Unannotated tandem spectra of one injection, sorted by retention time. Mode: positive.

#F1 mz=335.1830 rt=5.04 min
{"mz_array": [57.0053,76.9966,82.1131,223.1757,335.1819], "intensity_array": [12,15,14,18,100]}

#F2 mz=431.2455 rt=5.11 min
{"mz_array": [50.9884,116.9818,413.2644,431.2461], "intensity_array": [9,10,54,100]}

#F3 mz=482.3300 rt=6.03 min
{"mz_array": [59.2150,69.6403,84.8108,87.8563,205.5984,243.6505,333.0431,482.3310], "intensity_array": [5,5,7,7,7,9,7,100]}

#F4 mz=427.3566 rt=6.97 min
{"mz_array": [69.0702,81.0700,95.0855,107.0854,109.1012,119.0855,121.1012,123.1171,133.1012,135.1166,147.1169,149.1321,151.0754,161.1328,175.1482,189.1638,203.1792,427.3623], "intensity_array": [33,41,89,43,72,29,49,39,35,47,27,29,100,29,28,41,34,64]}

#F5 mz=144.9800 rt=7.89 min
{"mz_array": [62.9295,103.9556,121.9662,144.9820], "intensity_array": [19,15,100,3]}

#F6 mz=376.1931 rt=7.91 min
{"mz_array": [66.0204,121.0649,122.0546,138.0915,237.0561,322.8539,324.0616,331.1345,333.1501,334.1536,335.1667,336.1696,351.1618], "intensity_array": [2,11,2,2,3,2,2,8,20,2,100,11,3]}

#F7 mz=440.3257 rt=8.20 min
{"mz_array": [128.9031,158.0341,183.1023,219.0999,285.2854,294.3102,305.2818,410.1142,440.3266], "intensity_array": [3,21,3,2,2,2,8,3,100]}

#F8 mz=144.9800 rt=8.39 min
{"mz_array": [62.9294,103.9555,121.9661,144.9822], "intensity_array": [19,14,100,3]}

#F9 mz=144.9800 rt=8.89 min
{"mz_array": [62.9295,103.9556,121.9662,144.9821], "intensity_array": [20,14,100,4]}

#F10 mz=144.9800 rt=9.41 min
{"mz_array": [62.9295,103.9556,121.9662,144.9821], "intensity_array": [20,12,100,4]}

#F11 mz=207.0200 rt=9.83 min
{"mz_array": [70.0888,91.9109,115.9641,123.8691,125.9917,133.9747,179.0953,184.0013], "intensity_array": [5,9,100,6,5,11,5,12]}

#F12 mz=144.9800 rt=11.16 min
{"mz_array": [62.9294,103.9557,120.9643,121.9661,144.9821], "intensity_array": [16,12,2,100,2]}

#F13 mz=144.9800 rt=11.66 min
{"mz_array": [57.1916,57.7243,62.9294,77.2971,85.1870,103.9555,121.9662], "intensity_array": [1,1,20,1,1,13,100]}

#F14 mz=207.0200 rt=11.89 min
{"mz_array": [83.0605,84.9457,107.0603,115.9641,116.9718,124.0866,133.9746,138.9799,142.9754,148.0868,156.9909,165.1136,165.9911,166.0980,184.0014,190.0975], "intensity_array": [3,2,2,100,5,4,28,1,1,5,3,8,7,2,10,1]}

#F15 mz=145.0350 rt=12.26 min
{"mz_array": [62.9294,78.9973,84.9597,97.0076,102.9703,103.9554,104.0088,121.9660,122.0192,140.0299], "intensity_array": [7,3,11,9,1,4,2,33,100,3]}

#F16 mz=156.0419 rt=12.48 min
{"mz_array": [72.9375,72.9411,73.9375,74.0966,90.9476,108.0175,113.9635,114.9648,128.1151,130.0630,131.9745,132.9583,140.9509,142.9671,156.0421], "intensity_array": [53,7,7,11,10,4,54,8,5,6,19,9,7,9,100]}

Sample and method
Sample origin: Mus musculus
Mass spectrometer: Q Exactive
Time: day 62
Latitude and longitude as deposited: 40.10 N, 107.25 W
Method: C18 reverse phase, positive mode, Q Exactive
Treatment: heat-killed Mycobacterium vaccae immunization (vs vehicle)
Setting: chronic disruption of rhythms
Strain: C57BL/6N
Material: feces
Social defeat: SD
Study: ONR Primary - Stool
